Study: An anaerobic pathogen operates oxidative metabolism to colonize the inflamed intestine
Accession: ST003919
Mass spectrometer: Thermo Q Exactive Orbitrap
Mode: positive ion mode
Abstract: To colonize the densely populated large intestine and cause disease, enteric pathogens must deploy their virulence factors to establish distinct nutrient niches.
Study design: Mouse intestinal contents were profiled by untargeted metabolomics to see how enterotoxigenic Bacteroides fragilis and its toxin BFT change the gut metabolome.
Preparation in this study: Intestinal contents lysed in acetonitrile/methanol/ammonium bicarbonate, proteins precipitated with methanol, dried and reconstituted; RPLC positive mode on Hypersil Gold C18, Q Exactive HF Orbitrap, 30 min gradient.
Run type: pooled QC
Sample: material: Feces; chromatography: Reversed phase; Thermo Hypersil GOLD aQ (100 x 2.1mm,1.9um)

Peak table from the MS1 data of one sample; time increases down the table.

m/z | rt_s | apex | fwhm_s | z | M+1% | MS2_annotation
289.1395 | 85 | 8.3e6 | 3 | 1 | 15 | C12H21N2O6+
189.1236 | 85 | 7.9e6 | 3 | - | - |
113.0345 | 85 | 7.4e6 | 5 | 1 | 5 |
160.1334 | 85 | 7.3e6 | 3 | - | - |
146.1177 | 85 | 6.9e6 | 3 | - | - | C7H16NO2+
247.1296 | 85 | 6.7e6 | 3 | - | - |
187.1080 | 85 | 6.2e6 | 3 | - | - |
204.1345 | 85 | 6.0e6 | 3 | 1 | 9 |
159.1130 | 85 | 5.8e6 | 3 | 2 | 20 |
259.1290 | 85 | 5.7e6 | 3 | - | - |
153.0409 | 85 | 5.7e6 | 5 | - | - |
104.0530 | 85 | 5.6e6 | 3 | - | - | C4H10NS+
231.0978 | 85 | 5.5e6 | 3 | - | - |
312.1112 | 85 | 5.1e6 | 4 | 1 | 17 |
160.0606 | 85 | 5.0e6 | 3 | - | - |
245.0770 | 85 | 4.9e6 | 4 | - | - |
181.1261 | 85 | 4.9e6 | 2 | 2 | 24 |
246.6290 | 85 | 4.5e6 | 2 | - | - |
140.0344 | 85 | 4.2e6 | 3 | - | - |
331.2341 | 85 | 4.1e6 | 3 | - | - |
188.0920 | 85 | 3.9e6 | 3 | - | - |
190.1076 | 85 | 3.6e6 | 3 | 1 | 16 |
188.1158 | 85 | 3.5e6 | 7 | - | - |
317.2185 | 85 | 3.5e6 | 3 | - | - |
215.1393 | 85 | 3.2e6 | 6 | - | - |
175.1080 | 85 | 3.2e6 | 3 | - | - |
374.2400 | 85 | 3.1e6 | 3 | - | - |
180.1001 | 85 | 2.9e6 | 3 | - | - |
458.1879 | 85 | 3.8e6 | 3 | - | - |
173.1162 | 85 | 3.1e6 | 3 | - | - |
271.1402 | 86 | 3.8e7 | 4 | 1 | 12 | C11H19N4O4+
323.1827 | 86 | 7.3e6 | 4 | - | - |
268.0931 | 86 | 5.3e6 | 4 | - | - |
184.0607 | 86 | 3.1e6 | 4 | - | - | C8H10NO4+
268.1041 | 87 | 3.4e7 | 4 | 1 | 11 | C10H14N5O4+
130.0500 | 87 | 1.1e7 | 4 | 1 | 5 |
241.1548 | 87 | 9.4e6 | 19 | 1 | 15 | C12H21N2O3+
346.0912 | 87 | 4.7e6 | 4 | - | - |
213.1235 | 88 | 7.8e6 | 5 | 1 | 11 | C10H17N2O3+
180.1239 | 88 | 3.4e6 | 5 | - | - |
110.0600 | 88 | 3.4e6 | 3 | - | - |
219.1342 | 88 | 3.4e6 | 4 | - | - | C9H19N2O4+
180.1364 | 88 | 3.0e6 | 3 | - | - |
182.0814 | 89 | 1.5e8 | 5 | 1 | 10 |
165.0548 | 89 | 1.6e7 | 5 | - | - |
190.0712 | 89 | 1.5e7 | 5 | - | - | N-acetyl-dl-glutamic acid, C7H11NO5 [M+H]+
136.0759 | 89 | 1.4e7 | 5 | - | - | C8H10NO+
123.0440 | 89 | 4.3e6 | 5 | - | - |
294.1814 | 89 | 3.1e6 | 5 | - | - |
252.1092 | 90 | 2.8e7 | 3 | 1 | 10 |
260.1606 | 90 | 3.0e6 | 7 | - | - |
284.0990 | 92 | 3.0e7 | 5 | 1 | 10 | C10H14N5O5+
267.1340 | 92 | 3.0e7 | 5 | 1 | 15 | C13H19N2O4+
152.0568 | 92 | 7.6e6 | 5 | - | - | C5H6N5O+
200.1031 | 92 | 3.0e6 | 5 | - | - | C8H14N3O3+
137.0459 | 93 | 6.0e7 | 5 | 1 | 6 |
269.0881 | 93 | 4.7e7 | 5 | 1 | 11 |
537.1691 | 93 | 1.2e7 | 3 | - | - | C20H25N8O10+
141.0340 | 93 | 6.4e6 | 5 | - | - |
273.0762 | 93 | 5.6e6 | 5 | - | - |
288.1191 | 93 | 4.0e6 | 6 | 1 | 11 | C11H18N3O6+
174.1239 | 93 | 3.5e6 | 3 | - | - |
219.1341 | 93 | 3.3e6 | 5 | - | - |
256.0929 | 94 | 6.5e6 | 4 | - | - | C10H14N3O5+
233.1498 | 94 | 5.4e6 | 5 | 1 | 12 |
180.1364 | 94 | 4.4e6 | 5 | - | - |
172.1082 | 95 | 5.7e6 | 5 | - | - | C7H14N3O2+
304.1504 | 95 | 3.5e6 | 9 | 1 | 11 |
205.1185 | 96 | 8.4e6 | 4 | - | - |
260.1607 | 96 | 3.8e6 | 5 | 1 | 12 |
121.0648 | 98 | 2.8e7 | 4 | - | - | C8H9O+
138.0915 | 98 | 1.3e7 | 4 | - | - | C8H12NO+
152.0568 | 98 | 8.8e6 | 5 | 1 | 5 | C5H6N5O+
268.1041 | 98 | 8.1e6 | 5 | 1 | 10 | C10H14N5O4+
226.1552 | 98 | 7.7e6 | 4 | 1 | 12 | C11H20N3O2+
269.1609 | 98 | 3.1e6 | 5 | - | - |
221.0922 | 98 | 3.0e6 | 4 | 1 | 11 |
101.0235 | 99 | 1.1e7 | 5 | - | - |
271.1401 | 99 | 9.7e6 | 5 | 1 | 11 | C11H19N4O4+
178.0898 | 99 | 4.2e6 | 4 | - | - | C7H16NO2S+
247.1290 | 99 | 4.1e6 | 5 | 1 | 11 | C10H19N2O5+
246.1450 | 100 | 3.6e6 | 5 | - | - | C10H20N3O4+
189.1236 | 101 | 1.8e7 | 5 | - | - |
233.1497 | 101 | 7.2e6 | 4 | 1 | 10 |
153.0660 | 101 | 6.4e6 | 5 | 1 | 7 |
132.1019 | 103 | 1.9e8 | 4 | 1 | 7 | C6H14NO2+
137.0459 | 103 | 8.4e6 | 5 | - | - |
219.1341 | 104 | 1.4e7 | 5 | 1 | 9 |
175.1079 | 105 | 7.4e6 | 5 | - | - | C7H15N2O3+
462.1831 | 105 | 3.4e6 | 5 | - | - | C17H28N5O10+
180.1364 | 105 | 3.3e6 | 9 | 2 | 20 |
184.0606 | 105 | 3.1e6 | 4 | - | - |
84.0813 | 107 | 2.4e7 | 7 | - | - |
261.1446 | 107 | 3.9e6 | 6 | 1 | 11 | C11H21N2O5+
247.1290 | 107 | 3.9e6 | 6 | - | - |
160.0970 | 107 | 3.2e6 | 4 | - | - | C7H14NO3+
140.0820 | 110 | 3.9e6 | 5 | - | - | C6H10N3O+
132.1019 | 112 | 3.8e8 | 5 | 1 | 0 |
133.1053 | 112 | 2.5e7 | 5 | 1 | 6 |
86.0969 | 113 | 4.1e7 | 7 | 1 | 9 |
84.0813 | 113 | 3.1e7 | 9 | - | - |
212.1031 | 113 | 3.5e6 | 7 | 1 | 9 | C9H14N3O3+
347.1561 | 113 | 3.5e6 | 8 | 1 | 13 | C13H23N4O7+
228.0503 | 113 | 3.2e6 | 7 | - | - | C9H10NO6+
233.1134 | 115 | 6.2e6 | 5 | 1 | 10 | C9H17N2O5+
203.1392 | 116 | 6.2e6 | 6 | - | - | C9H19N2O3+
215.1392 | 116 | 4.6e6 | 4 | 1 | 9 |
298.1147 | 116 | 3.3e6 | 6 | - | - |
434.1891 | 118 | 1.1e8 | 5 | 1 | 20 |
224.0780 | 118 | 2.0e7 | 5 | 1 | 8 |
261.1446 | 118 | 4.5e6 | 5 | 1 | 11 |
254.1612 | 119 | 9.0e6 | 6 | 1 | 13 |
151.0966 | 119 | 4.6e6 | 6 | - | - |
84.0813 | 120 | 2.6e7 | 14 | - | - |
196.0640 | 120 | 3.4e6 | 5 | - | - | C6H14NO4S+
189.1235 | 122 | 3.1e6 | 6 | - | - |
265.0854 | 123 | 5.4e6 | 7 | 1 | 10 |
203.1393 | 130 | 6.4e6 | 6 | 1 | 10 | C9H19N2O3+
348.1402 | 130 | 5.1e6 | 6 | 1 | 14 |
285.1558 | 132 | 7.9e6 | 6 | 1 | 13 | C12H21N4O4+
290.1348 | 135 | 4.8e6 | 6 | 1 | 12 | C11H20N3O6+
297.1083 | 141 | 1.0e7 | 6 | 1 | 14 |
217.1549 | 149 | 1.4e7 | 6 | 1 | 12 |
162.0551 | 149 | 7.4e6 | 6 | 1 | 10 | C9H8NO2+
224.0556 | 149 | 6.6e6 | 6 | 1 | 11 | C10H10NO5+
84.0813 | 150 | 2.8e7 | 21 | 1 | 6 |
127.0503 | 150 | 9.0e6 | 6 | 1 | 5 |
253.1548 | 153 | 4.5e6 | 6 | 1 | 14 |
247.1291 | 159 | 3.0e6 | 8 | 1 | 10 |
174.1366 | 167 | 8.0e7 | 6 | 1 | 10 |
173.1304 | 167 | 5.4e6 | 6 | - | - |
166.0863 | 171 | 2.2e8 | 6 | 1 | 10 |
120.0808 | 171 | 5.7e7 | 4 | 1 | 8 | C8H10N+
84.0813 | 171 | 2.8e7 | 21 | 1 | 6 |
103.0543 | 171 | 4.7e6 | 4 | 1 | 11 |
425.2395 | 183 | 3.0e6 | 6 | 1 | 20 | C20H33N4O6+
219.1342 | 187 | 5.5e6 | 8 | 1 | 10 | Serylleucine, C9H18N2O4 [M+H]+
228.0504 | 196 | 1.3e7 | 6 | 1 | 10 | C9H10NO6+
227.1028 | 196 | 3.3e6 | 7 | 1 | 11 | PyroGlu-Pro, C10H14N2O4 [M+H]+
398.1415 | 198 | 4.8e6 | 6 | 1 | 14 |
203.1392 | 199 | 1.0e7 | 6 | 1 | 11 |
362.1557 | 201 | 3.1e6 | 6 | 1 | 13 |
195.1229 | 204 | 1.2e7 | 6 | 1 | 8 |
220.1181 | 205 | 1.9e7 | 6 | 1 | 10 | pantothenic acid, C9H17NO5 [M+H]+
84.0813 | 207 | 2.6e7 | 36 | - | - |
312.1303 | 207 | 4.7e6 | 4 | - | - |
233.1498 | 208 | 8.3e6 | 6 | 1 | 12 |
281.1498 | 209 | 5.4e6 | 7 | 1 | 15 | C14H21N2O4+
297.1447 | 211 | 1.2e7 | 9 | 1 | 14 | C14H21N2O5+
84.0813 | 212 | 2.6e7 | 9 | - | - |
189.1236 | 212 | 9.0e6 | 6 | 1 | 9 | C8H17N2O3+
219.1342 | 212 | 4.8e6 | 6 | 1 | 9 |
261.1448 | 214 | 3.8e6 | 6 | - | - | C11H21N2O5+
247.1291 | 231 | 3.2e6 | 6 | 1 | 11 | C10H19N2O5+
84.0813 | 232 | 2.7e7 | 10 | - | - |
203.1393 | 232 | 7.4e6 | 6 | - | - |
376.1716 | 232 | 3.1e6 | 6 | 1 | 17 |
523.2915 | 232 | 3.0e6 | 5 | - | - |
229.1550 | 234 | 7.2e6 | 6 | 1 | 11 |
233.1498 | 234 | 3.1e6 | 6 | - | - | C10H21N2O4+
146.0602 | 235 | 3.3e6 | 6 | - | - | C9H8NO+
189.1236 | 236 | 9.2e6 | 6 | 1 | 10 | C8H17N2O3+
218.1026 | 236 | 3.9e6 | 6 | 1 | 9 | C9H16NO5+
247.1291 | 241 | 3.5e6 | 6 | 1 | 11 |
231.1706 | 244 | 1.1e7 | 6 | 1 | 12 |
261.1447 | 244 | 5.7e6 | 6 | 1 | 13 | C11H21N2O5+
232.1546 | 249 | 5.7e6 | 4 | - | - | C11H22NO4+
84.0813 | 253 | 2.5e7 | 21 | 1 | 0 |
247.1290 | 255 | 2.8e7 | 6 | 1 | 11 | C10H19N2O5+
270.1337 | 258 | 6.2e6 | 5 | 1 | 14 |
298.0970 | 268 | 7.9e6 | 4 | - | - | 5'-methylthioadenosine, C11H15N5O3S [M+H]+
229.1549 | 268 | 5.9e6 | 6 | 1 | 13 |
311.1601 | 271 | 2.2e7 | 4 | 1 | 16 | C15H23N2O5+
362.1557 | 271 | 5.3e6 | 4 | 1 | 14 | C14H24N3O8+
397.2191 | 273 | 6.1e6 | 4 | 3 | 61 |
205.0973 | 274 | 3.3e7 | 6 | 1 | 11 |
208.1161 | 274 | 1.9e7 | 6 | 1 | 11 |
188.0707 | 274 | 1.2e7 | 6 | 1 | 11 |
191.0896 | 274 | 6.4e6 | 6 | 1 | 10 |
84.0813 | 276 | 2.3e7 | 16 | - | - |
231.1705 | 276 | 9.0e6 | 9 | 1 | 12 | C11H23N2O3+
239.1490 | 276 | 3.2e6 | 6 | - | - | C10H23O6+
249.6737 | 278 | 5.9e6 | 6 | 2 | 25 |
509.2761 | 278 | 2.9e6 | 6 | 1 | 35 | C28H37N4O5+
84.0813 | 281 | 2.2e7 | 15 | 1 | 0 |
223.1079 | 281 | 4.0e6 | 6 | - | - | Glycyl-L-phenylalanine, C11H14N2O3 [M+H]+
247.1290 | 283 | 6.6e6 | 6 | 1 | 11 |
437.2396 | 286 | 3.3e6 | 5 | - | - | C21H33N4O6+
190.0500 | 287 | 7.4e6 | 6 | 1 | 10 |
229.1549 | 292 | 4.4e6 | 14 | 1 | 12 |
114.0914 | 296 | 5.5e6 | 6 | 1 | 6 |
281.1133 | 303 | 2.4e7 | 5 | 1 | 14 |
84.0813 | 306 | 2.0e7 | 18 | - | - |
261.1446 | 310 | 5.1e6 | 6 | - | - | gamma-Glutamylleucine, C11H20N2O5 [M+H]+
84.0813 | 315 | 1.8e7 | 28 | - | - |
231.1705 | 315 | 5.8e6 | 6 | 1 | 12 | C11H23N2O3+
305.0769 | 315 | 3.2e6 | 6 | - | - | C14H13N2O6+
453.2345 | 318 | 4.2e6 | 4 | 1 | 24 |
265.1548 | 322 | 3.0e6 | 6 | - | - |
263.1392 | 327 | 3.6e6 | 6 | 1 | 16 |
307.6974 | 328 | 3.4e6 | 6 | 2 | 32 |
467.2502 | 336 | 5.0e7 | 6 | 1 | 25 |
488.7278 | 336 | 6.9e6 | 6 | 2 | 53 |
536.2936 | 340 | 3.4e6 | 6 | - | - |
208.0605 | 342 | 1.0e8 | 6 | 1 | 11 | C10H10NO4+
84.0812 | 342 | 2.0e7 | 10 | 1 | 5 |
162.0550 | 342 | 1.7e7 | 6 | 1 | 10 | C9H8NO2+
230.0425 | 342 | 9.5e6 | 6 | 1 | 10 |
437.0956 | 342 | 7.5e6 | 6 | - | - |
190.0500 | 342 | 3.8e6 | 6 | 1 | 10 |
295.1289 | 342 | 2.9e6 | 4 | 1 | 19 |
84.0813 | 346 | 1.7e7 | 11 | - | - |
310.1473 | 351 | 5.9e6 | 6 | 1 | 17 |
245.1862 | 352 | 5.6e6 | 6 | 1 | 13 |
84.0813 | 354 | 1.5e7 | 6 | - | - |
84.0813 | 361 | 1.6e7 | 20 | - | - |
398.2399 | 363 | 5.6e6 | 5 | 2 | 42 |
320.1243 | 369 | 3.3e6 | 5 | 1 | 16 |
253.6581 | 392 | 3.4e6 | 6 | 2 | 26 |
245.1862 | 396 | 4.2e6 | 6 | - | - | C12H25N2O3+
289.1394 | 398 | 7.1e6 | 4 | - | - | C12H21N2O6+
515.3191 | 398 | 3.0e6 | 6 | - | - |
510.5831 | 399 | 1.1e7 | 5 | 3 | 84 |
765.3707 | 399 | 5.8e6 | 5 | - | - |
541.3386 | 401 | 8.6e6 | 6 | 1 | 32 | C30H45N4O5+
84.0813 | 403 | 1.5e7 | 19 | - | - |
247.1081 | 404 | 4.2e7 | 6 | 1 | 10 | C13H15N2O3+
493.2088 | 404 | 6.8e6 | 6 | - | - |
515.1909 | 404 | 6.2e6 | 6 | 1 | 27 |
365.1741 | 404 | 6.1e6 | 6 | 1 | 15 |
269.1749 | 410 | 3.8e6 | 6 | - | - |
84.0812 | 416 | 1.5e7 | 11 | - | - |
300.1806 | 416 | 1.3e7 | 4 | 1 | 16 | C15H26NO5+
265.1435 | 416 | 1.0e7 | 4 | 1 | 17 | C15H21O4+
565.1553 | 417 | 7.9e6 | 6 | 1 | 29 | Isoschaftoside, C26H28O14 [M+H]+
111.1168 | 420 | 3.8e6 | 6 | - | - | C8H15+
458.2649 | 422 | 8.2e6 | 6 | 1 | 26 | C25H36N3O5+
539.3229 | 422 | 7.7e6 | 5 | - | - | C30H43N4O5+
245.1861 | 426 | 4.1e6 | 6 | - | - |
192.0656 | 432 | 3.2e7 | 6 | 1 | 11 | C10H10NO3+
84.0813 | 432 | 1.4e7 | 19 | 1 | 6 |
214.0476 | 432 | 4.7e6 | 6 | - | - |
431.0974 | 434 | 5.6e6 | 4 | - | - |
565.1554 | 438 | 1.1e7 | 6 | 1 | 27 | C26H29O14+
493.2810 | 447 | 2.9e7 | 10 | 1 | 31 |
227.1278 | 450 | 9.0e6 | 6 | 1 | 13 |
417.2021 | 456 | 3.6e7 | 6 | 1 | 24 | C22H29N2O6+
84.0813 | 456 | 1.4e7 | 10 | - | - |
462.2599 | 456 | 6.5e6 | 6 | 1 | 26 |
439.1840 | 456 | 4.1e6 | 6 | 1 | 25 | C22H28N2NaO6+
442.2700 | 465 | 5.8e7 | 6 | 1 | 29 | C25H36N3O4+
221.6387 | 465 | 3.1e6 | 6 | - | - |
84.0813 | 466 | 1.3e7 | 15 | - | - |
548.3243 | 483 | 3.4e6 | 6 | 2 | 57 |
84.0813 | 491 | 1.3e7 | 16 | - | - |
438.2389 | 502 | 2.5e7 | 5 | 1 | 28 |
455.9754 | 506 | 6.9e6 | 6 | - | - |
455.7247 | 506 | 6.5e6 | 6 | 2 | 54 |
607.6315 | 506 | 6.0e6 | 6 | 3 | 59 |
84.0813 | 508 | 1.3e7 | 7 | - | - |
401.2073 | 511 | 1.9e7 | 6 | 1 | 25 | C22H29N2O5+
446.2651 | 511 | 5.7e6 | 6 | 1 | 24 | C24H36N3O5+
84.0813 | 525 | 1.2e7 | 20 | 1 | 0 |
400.2401 | 525 | 1.1e7 | 6 | 3 | 71 |
599.8569 | 525 | 5.8e6 | 6 | 2 | 71 |
447.0922 | 528 | 6.0e6 | 6 | 1 | 24 |
515.2576 | 529 | 5.4e6 | 6 | 2 | 52 |
84.0813 | 546 | 1.2e7 | 7 | - | - |
472.7695 | 546 | 3.0e6 | 6 | 2 | 47 |
255.0653 | 547 | 5.8e6 | 4 | 1 | 15 |
335.0220 | 547 | 5.3e6 | 6 | 1 | 17 | C15H11O7S+
163.1330 | 568 | 3.1e6 | 24 | 1 | 10 |
271.0602 | 580 | 5.3e6 | 6 | 1 | 16 | C15H11O5+
413.1743 | 585 | 5.6e6 | 6 | 1 | 22 | C19H29N2O6S+
477.3053 | 597 | 4.0e6 | 6 | 2 | 55 |
271.0601 | 601 | 2.3e7 | 6 | 1 | 16 |
397.1793 | 614 | 1.8e7 | 5 | 1 | 20 |
234.1489 | 615 | 3.4e6 | 5 | 1 | 17 | C14H20NO2+
227.1279 | 632 | 4.6e6 | 6 | 1 | 13 | C12H19O4+
351.0169 | 634 | 4.6e6 | 6 | 1 | 17 |
84.0813 | 640 | 1.0e7 | 3 | - | - |
84.0812 | 648 | 1.1e7 | 9 | - | - |
255.0651 | 664 | 1.4e8 | 7 | 1 | 16 |
84.0812 | 664 | 1.2e7 | 20 | - | - |
531.1051 | 664 | 3.8e6 | 4 | - | - |
277.0471 | 664 | 3.6e6 | 5 | 1 | 13 |
611.2670 | 670 | 2.4e7 | 6 | 1 | 31 |
257.0809 | 671 | 8.1e6 | 6 | 1 | 14 | Dihydrodaidzein, C15H12O4 [M+H]+
411.1916 | 671 | 7.6e6 | 4 | 1 | 26 | C23H27N2O5+
637.8665 | 677 | 8.7e6 | 5 | 2 | 76 |
612.3717 | 679 | 3.2e6 | 6 | 2 | 63 |
442.1645 | 682 | 3.4e6 | 6 | 1 | 22 |
441.2021 | 686 | 2.7e7 | 6 | 1 | 27 |
285.0758 | 689 | 3.7e7 | 5 | 1 | 17 |
84.0813 | 692 | 9.2e6 | 8 | - | - |
613.2824 | 698 | 1.1e8 | 9 | 1 | 31 |
630.3089 | 698 | 1.8e7 | 6 | 2 | 60 |
498.2884 | 698 | 5.2e6 | 8 | 1 | 28 |
84.0812 | 699 | 1.3e7 | 11 | - | - |
533.3256 | 699 | 9.8e6 | 6 | 1 | 29 |
533.3255 | 714 | 1.5e7 | 6 | 1 | 30 |
516.2990 | 714 | 1.1e7 | 6 | 1 | 30 |
480.2777 | 714 | 3.7e6 | 6 | 1 | 28 |
593.3335 | 722 | 3.6e6 | 4 | 1 | 39 |
533.3255 | 728 | 1.2e8 | 7 | 1 | 30 |
516.2990 | 728 | 3.1e7 | 6 | 1 | 31 |
480.2777 | 728 | 2.3e7 | 6 | 1 | 29 |
498.2883 | 728 | 1.9e7 | 6 | 1 | 25 |
1031.5903 | 728 | 1.8e7 | 6 | 1 | 58 | C52H91N2O14S2+
538.2811 | 728 | 3.5e6 | 7 | 1 | 26 |
593.3333 | 729 | 2.0e7 | 4 | 1 | 37 |
84.0812 | 729 | 1.3e7 | 30 | - | - |
591.3179 | 734 | 6.3e6 | 5 | 1 | 36 |
84.0813 | 734 | 9.3e6 | 3 | - | - |
589.3025 | 734 | 3.9e6 | 5 | 1 | 40 |
84.0812 | 741 | 9.4e6 | 5 | - | - |
531.3103 | 749 | 1.5e7 | 6 | 1 | 30 | C26H47N2O7S+
514.2838 | 749 | 5.4e6 | 6 | 1 | 30 | C26H44NO7S+
397.1793 | 753 | 4.5e6 | 5 | - | - | C19H29N2O5S+
531.3102 | 759 | 4.3e6 | 5 | 1 | 30 | C26H47N2O7S+
271.0600 | 770 | 7.7e7 | 6 | 1 | 17 |
84.0812 | 771 | 1.1e7 | 9 | - | - |
452.3119 | 771 | 6.8e6 | 4 | 1 | 26 | C24H42N3O5+
597.2875 | 773 | 4.3e6 | 6 | - | - |
84.0813 | 780 | 8.7e6 | 6 | - | - |
331.0812 | 780 | 4.3e6 | 6 | - | - |
74.0964 | 783 | 3.8e6 | 12 | - | - |
531.3100 | 785 | 1.3e7 | 6 | 1 | 29 | C26H47N2O7S+
84.0813 | 786 | 8.7e6 | 9 | - | - |
211.1330 | 788 | 7.8e6 | 7 | 1 | 13 | C12H19O3+
517.3308 | 791 | 4.1e6 | 6 | 1 | 29 |
533.3257 | 795 | 1.4e8 | 4 | 1 | 30 |
516.2992 | 795 | 2.5e7 | 4 | 1 | 28 |
498.2884 | 795 | 1.5e7 | 4 | 1 | 27 |
1031.5907 | 795 | 8.7e6 | 4 | 1 | 58 | C52H91N2O14S2+
480.2779 | 795 | 5.2e6 | 4 | 1 | 26 |
538.2812 | 795 | 3.1e6 | 7 | 1 | 29 |
504.2625 | 803 | 4.7e6 | 5 | - | - |
347.2427 | 804 | 8.6e6 | 4 | - | - |
364.2692 | 804 | 6.9e6 | 4 | 1 | 20 | C18H38NO6+
369.2247 | 804 | 4.7e6 | 4 | - | - |
392.3005 | 804 | 4.2e6 | 4 | - | - |
333.2635 | 816 | 2.5e7 | 5 | 1 | 19 | C18H37O5+
506.2785 | 816 | 2.0e7 | 4 | 1 | 27 |
408.3109 | 816 | 1.2e7 | 4 | 1 | 27 |
378.3214 | 816 | 8.3e6 | 5 | 1 | 21 |
373.2737 | 816 | 6.8e6 | 4 | 1 | 27 |
355.2455 | 816 | 4.7e6 | 4 | - | - | C18H36NaO5+
297.2424 | 816 | 3.2e6 | 5 | - | - | C18H33O3+
315.2530 | 816 | 2.9e6 | 5 | - | - | C18H35O4+
84.0812 | 817 | 9.5e6 | 12 | - | - |
244.1908 | 819 | 1.2e7 | 6 | - | - | C13H26NO3+
289.2486 | 819 | 7.0e6 | 6 | - | - | C15H33N2O3+
226.1802 | 819 | 5.9e6 | 6 | - | - |
348.2744 | 831 | 4.5e6 | 9 | 1 | 19 |
373.2737 | 835 | 2.0e7 | 5 | 1 | 25 |
84.0812 | 835 | 9.8e6 | 20 | 1 | 6 |
391.2842 | 835 | 5.4e6 | 6 | 1 | 28 |
355.2631 | 835 | 5.4e6 | 5 | 1 | 27 |
74.0964 | 838 | 3.1e6 | 8 | - | - |
373.2736 | 845 | 4.3e6 | 6 | 1 | 27 |
517.3307 | 848 | 1.2e7 | 6 | 1 | 29 |
424.3057 | 852 | 1.0e7 | 6 | 1 | 25 |
84.0812 | 855 | 1.0e7 | 8 | - | - |
407.2791 | 855 | 8.7e6 | 5 | 1 | 28 |
391.2841 | 857 | 2.3e7 | 5 | 1 | 26 |
373.2736 | 857 | 1.2e7 | 5 | 1 | 24 |
431.2768 | 857 | 7.6e6 | 5 | 1 | 25 |
839.5638 | 857 | 7.3e6 | 5 | 1 | 49 | C48H80NaO10+
426.3214 | 857 | 5.8e6 | 5 | - | - |
379.2953 | 857 | 4.7e6 | 5 | 1 | 25 | C22H39N2O3+
84.0812 | 867 | 9.6e6 | 27 | 1 | 6 |
228.1959 | 876 | 1.6e7 | 10 | 1 | 14 | C13H26NO2+
273.2536 | 876 | 6.1e6 | 10 | 1 | 18 |
279.0933 | 878 | 6.0e6 | 6 | 1 | 19 |
943.5257 | 890 | 1.1e7 | 6 | 1 | 54 |
424.3056 | 891 | 4.2e6 | 6 | 1 | 25 | C24H42NO5+
84.0813 | 893 | 8.6e6 | 6 | 1 | 7 |
426.3213 | 896 | 9.0e7 | 4 | 1 | 26 |
834.6089 | 896 | 1.9e7 | 4 | - | - | C48H84NO10+
373.2737 | 896 | 1.8e7 | 4 | 1 | 26 |
454.3527 | 896 | 1.1e7 | 4 | 1 | 27 |
817.5824 | 896 | 1.0e7 | 4 | - | - | C48H81O10+
84.0812 | 896 | 9.9e6 | 6 | 1 | 6 |
355.2631 | 896 | 9.6e6 | 4 | 1 | 28 | C24H35O2+
839.5644 | 896 | 5.2e6 | 4 | - | - | C48H80NaO10+
319.1904 | 896 | 3.1e6 | 6 | 1 | 23 | C19H27O4+
74.0964 | 897 | 3.9e6 | 15 | - | - |
913.5154 | 902 | 3.5e6 | 6 | 1 | 49 |
274.2739 | 905 | 1.2e7 | 5 | 1 | 17 | C16H36NO2+
84.0812 | 905 | 8.5e6 | 25 | - | - |
343.2955 | 908 | 3.1e6 | 5 | 1 | 21 | C19H39N2O3+
74.0964 | 909 | 6.2e6 | 14 | 1 | 4 |
290.2690 | 913 | 5.3e6 | 5 | 1 | 15 | C16H36NO3+
84.0812 | 926 | 8.1e6 | 8 | - | - |
84.0812 | 933 | 8.1e6 | 17 | - | - |
230.2480 | 942 | 7.0e6 | 6 | 1 | 13 |
391.2841 | 949 | 1.9e7 | 6 | 1 | 26 |
84.0812 | 949 | 9.0e6 | 10 | 1 | 5 |
408.3108 | 949 | 5.9e6 | 6 | 1 | 27 | C24H42NO4+
